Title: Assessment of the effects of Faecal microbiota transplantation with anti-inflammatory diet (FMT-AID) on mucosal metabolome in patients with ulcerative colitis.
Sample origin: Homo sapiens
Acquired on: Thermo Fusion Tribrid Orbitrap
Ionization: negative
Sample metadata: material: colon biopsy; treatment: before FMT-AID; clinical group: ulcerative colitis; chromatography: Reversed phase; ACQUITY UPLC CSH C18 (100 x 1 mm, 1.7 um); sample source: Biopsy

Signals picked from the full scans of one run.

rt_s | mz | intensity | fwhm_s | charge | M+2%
244 | 112.004 | 9.0e3 | 100 | - | -
244 | 221.082 | 8.6e3 | 353 | - | -
244 | 437.849 | 8.0e3 | 16 | - | -
244 | 232.935 | 6.9e3 | 48 | - | -
244 | 112.051 | 6.1e3 | 23 | - | -
244 | 158.893 | 6.0e3 | 16 | - | -
244 | 327.859 | 5.8e3 | 28 | - | -
244 | 197.940 | 4.8e3 | 25 | - | -
246 | 497.114 | 3.4e4 | 9 | - | -
246 | 486.221 | 2.6e4 | 9 | - | -
246 | 373.100 | 2.4e4 | 9 | - | -
246 | 418.097 | 2.1e4 | 82 | - | -
246 | 227.995 | 1.6e4 | 16 | - | -
246 | 440.889 | 1.4e4 | 18 | - | -
246 | 337.036 | 1.3e4 | 7 | - | -
246 | 238.997 | 1.1e4 | 55 | - | -
246 | 306.938 | 7.4e3 | 36 | - | -
246 | 340.152 | 6.6e3 | 14 | - | -
248 | 207.078 | 5.5e4 | 11 | - | -
248 | 197.058 | 4.4e4 | 45 | - | -
248 | 275.065 | 3.8e4 | 11 | - | -
248 | 300.120 | 3.5e4 | 11 | - | -
248 | 475.132 | 3.5e4 | 9 | - | -
248 | 190.051 | 3.1e4 | 11 | - | -
248 | 266.090 | 2.0e4 | 7 | - | -
248 | 88.004 | 1.2e4 | 442 | - | -
248 | 343.053 | 1.2e4 | 7 | - | -
248 | 180.053 | 1.2e4 | 7 | - | -
249 | 251.079 | 7.2e4 | 9 | - | -
249 | 90.994 | 5.3e4 | 61 | - | -
249 | 378.919 | 3.2e4 | 20 | - | -
249 | 344.040 | 3.0e4 | 46 | - | -
249 | 315.084 | 2.8e4 | 9 | - | -
249 | 347.040 | 2.0e4 | 57 | - | -
249 | 89.015 | 1.5e4 | 34 | - | -
249 | 369.131 | 1.3e4 | 14 | - | -
249 | 188.056 | 1.0e4 | 23 | - | -
249 | 465.560 | 1.0e4 | 13 | - | -
249 | 116.915 | 1.0e4 | 305 | - | -
249 | 219.952 | 1.0e4 | 20 | - | -
249 | 489.184 | 8.7e3 | 11 | - | -
249 | 137.036 | 8.4e3 | 110 | - | -
249 | 385.874 | 8.4e3 | 83 | - | -
249 | 419.988 | 8.0e3 | 20 | - | -
249 | 226.966 | 7.5e3 | 105 | - | -
249 | 311.834 | 7.3e3 | 12 | - | -
249 | 243.062 | 6.4e3 | 32 | - | -
249 | 579.027 | 6.4e3 | 12 | - | -
249 | 320.886 | 5.6e3 | 12 | - | -
251 | 303.084 | 7.2e4 | 11 | - | -
251 | 257.078 | 4.9e4 | 11 | - | -
251 | 146.923 | 3.3e4 | 25 | - | -
251 | 196.985 | 2.2e4 | 78 | - | -
251 | 231.045 | 2.1e4 | 7 | - | -
251 | 320.073 | 2.0e4 | 11 | - | -
251 | 293.055 | 1.5e4 | 11 | - | -
251 | 237.930 | 1.4e4 | 162 | - | -
251 | 443.866 | 9.6e3 | 12 | - | -
251 | 150.982 | 8.4e3 | 16 | - | -
251 | 508.877 | 7.6e3 | 11 | - | -
251 | 162.982 | 6.7e3 | 16 | - | -
251 | 418.030 | 6.3e3 | 11 | - | -
251 | 308.162 | 5.9e3 | 11 | - | -
251 | 88.988 | 5.8e3 | 14 | - | -
251 | 111.045 | 5.4e3 | 12 | - | -
251 | 148.939 | 5.3e3 | 9 | - | -
253 | 388.065 | 3.6e4 | 236 | - | -
253 | 112.999 | 2.1e4 | 16 | - | -
253 | 112.988 | 1.2e4 | 32 | - | -
253 | 175.061 | 8.8e3 | 11 | - | -
253 | 280.938 | 7.6e3 | 34 | - | -
253 | 121.944 | 7.3e3 | 11 | - | -
253 | 155.071 | 7.2e3 | 34 | - | -
253 | 150.026 | 5.8e3 | 16 | - | -
255 | 159.939 | 7.9e4 | 296 | - | -
255 | 181.037 | 2.2e4 | 12 | - | -
255 | 158.941 | 1.8e4 | 289 | - | -
255 | 328.045 | 9.7e3 | 14 | - | -
255 | 286.970 | 6.8e3 | 27 | - | -
255 | 300.902 | 6.3e3 | 14 | - | -
256 | 161.936 | 4.1e4 | 289 | - | -
256 | 118.927 | 3.8e4 | 517 | - | -
256 | 433.123 | 2.8e4 | 9 | - | -
256 | 222.985 | 1.7e4 | 272 | - | -
256 | 472.970 | 1.2e4 | 13 | - | -
256 | 354.106 | 1.1e4 | 27 | - | -
256 | 270.146 | 7.7e3 | 13 | - | -
256 | 132.012 | 7.5e3 | 30 | - | -
256 | 139.040 | 7.4e3 | 146 | - | -
256 | 627.123 | 6.8e3 | 20 | - | -
256 | 232.932 | 6.1e3 | 20 | - | -
256 | 118.051 | 5.3e3 | 21 | - | -
258 | 90.995 | 3.2e4 | 7 | - | -
258 | 279.099 | 1.8e4 | 11 | - | -
258 | 205.035 | 1.6e4 | 103 | - | -
258 | 160.939 | 1.4e4 | 59 | - | -
258 | 460.242 | 9.4e3 | 9 | - | -
258 | 216.051 | 8.6e3 | 16 | - | -
258 | 187.061 | 8.4e3 | 16 | - | -
258 | 214.018 | 5.8e3 | 16 | - | -
260 | 245.114 | 9.1e4 | 11 | - | -
260 | 138.987 | 3.1e4 | 130 | - | -
260 | 299.068 | 2.1e4 | 7 | - | -
260 | 360.072 | 1.6e4 | 21 | - | -
260 | 497.992 | 1.6e4 | 16 | - | -
260 | 89.015 | 1.3e4 | 55 | - | -
260 | 173.009 | 1.1e4 | 25 | - | -
260 | 127.004 | 8.4e3 | 61 | - | -
260 | 444.969 | 8.2e3 | 7 | - | -
260 | 197.068 | 7.0e3 | 14 | - | -
260 | 353.004 | 6.8e3 | 9 | - | -
260 | 332.992 | 6.5e3 | 7 | - | -
262 | 300.047 | 7.1e4 | 13 | 1 | -
262 | 116.035 | 4.8e4 | 456 | - | -
262 | 430.005 | 3.7e4 | 14 | - | -
262 | 249.049 | 2.9e4 | 13 | - | -
262 | 217.119 | 2.7e4 | 21 | - | -
262 | 368.034 | 2.5e4 | 14 | - | -
262 | 616.092 | 2.4e4 | 11 | - | -
262 | 376.982 | 2.3e4 | 16 | - | -
262 | 238.913 | 2.1e4 | 32 | - | -
262 | 542.061 | 2.1e4 | 11 | - | -
262 | 158.046 | 1.8e4 | 52 | - | -
262 | 445.120 | 1.7e4 | 7 | - | -
262 | 313.998 | 1.6e4 | 13 | - | -
262 | 244.130 | 1.6e4 | 16 | - | -
262 | 213.124 | 1.3e4 | 18 | - | -
262 | 549.078 | 1.2e4 | 7 | - | -
262 | 267.096 | 1.2e4 | 9 | - | -
262 | 379.990 | 1.1e4 | 13 | - | -
262 | 633.087 | 1.1e4 | 52 | - | -
262 | 490.974 | 9.8e3 | 13 | - | -
262 | 115.021 | 9.6e3 | 73 | - | -
262 | 103.920 | 8.3e3 | 34 | - | -
262 | 298.965 | 7.8e3 | 11 | - | -
262 | 123.946 | 7.6e3 | 16 | - | -
262 | 380.925 | 7.5e3 | 9 | - | -
262 | 84.990 | 7.5e3 | 25 | - | -
264 | 355.000 | 8.9e4 | 14 | 1 | -
264 | 362.017 | 8.7e4 | 11 | 1 | -
264 | 428.068 | 6.7e4 | 11 | - | -
264 | 593.147 | 5.1e4 | 5 | - | -
264 | 91.013 | 4.6e4 | 25 | - | -
264 | 312.003 | 4.3e4 | 14 | - | -
264 | 310.002 | 3.1e4 | 14 | - | -
264 | 431.076 | 2.8e4 | 9 | - | -
264 | 422.987 | 2.7e4 | 14 | - | -
264 | 300.182 | 2.7e4 | 11 | - | -
264 | 404.982 | 2.5e4 | 16 | - | -
264 | 337.044 | 2.4e4 | 50 | - | -
264 | 263.997 | 2.2e4 | 9 | - | -
264 | 358.977 | 2.2e4 | 14 | - | -
264 | 318.010 | 2.2e4 | 11 | - | -
264 | 246.994 | 1.9e4 | 11 | - | -
264 | 351.005 | 1.8e4 | 11 | - | -
264 | 265.004 | 1.7e4 | 13 | - | -
264 | 147.045 | 1.6e4 | 11 | - | -
264 | 423.988 | 1.5e4 | 13 | - | -
264 | 496.055 | 1.4e4 | 7 | - | -
264 | 299.054 | 1.4e4 | 66 | - | -
264 | 436.022 | 1.3e4 | 11 | - | -
264 | 481.091 | 1.3e4 | 7 | - | -
264 | 278.052 | 1.2e4 | 11 | - | -
264 | 220.007 | 1.0e4 | 7 | - | -
264 | 413.103 | 8.8e3 | 7 | - | -
264 | 137.991 | 8.7e3 | 43 | - | -
264 | 173.045 | 8.4e3 | 45 | - | -
264 | 484.958 | 8.4e3 | 11 | - | -
264 | 146.046 | 8.1e3 | 158 | - | -
264 | 360.956 | 7.7e3 | 11 | - | -
264 | 172.061 | 7.4e3 | 29 | - | -
264 | 194.046 | 6.5e3 | 32 | - | -
264 | 161.894 | 6.4e3 | 21 | - | -
265 | 437.583 | 6.7e4 | 7 | - | -
265 | 351.056 | 2.7e4 | 14 | - | -
265 | 399.151 | 1.4e4 | 13 | - | -
265 | 184.993 | 1.2e4 | 52 | - | -
265 | 173.009 | 1.1e4 | 25 | - | -
265 | 306.999 | 1.0e4 | 13 | - | -
265 | 139.004 | 9.2e3 | 318 | - | -
265 | 85.029 | 9.1e3 | 215 | - | -
265 | 491.976 | 7.2e3 | 13 | - | -
267 | 190.018 | 7.8e4 | 25 | - | -
267 | 445.580 | 4.8e4 | 9 | 2 | -
267 | 296.100 | 3.5e4 | 11 | - | -
267 | 609.108 | 3.0e4 | 11 | - | -
267 | 639.119 | 2.7e4 | 7 | - | -
267 | 655.114 | 2.3e4 | 9 | - | -
267 | 112.040 | 2.3e4 | 32 | - | -
267 | 90.993 | 2.1e4 | 13 | - | -
267 | 426.069 | 2.0e4 | 9 | - | -
267 | 438.084 | 1.7e4 | 7 | - | -
267 | 89.033 | 1.3e4 | 59 | - | -
267 | 235.073 | 1.3e4 | 7 | - | -
267 | 65.236 | 1.1e4 | 7 | - | -
267 | 368.169 | 9.4e3 | 9 | - | -
267 | 173.118 | 8.1e3 | 151 | - | -
269 | 405.036 | 9.3e4 | 9 | - | -
269 | 422.026 | 6.1e4 | 7 | - | -
269 | 395.007 | 2.5e4 | 7 | - | -
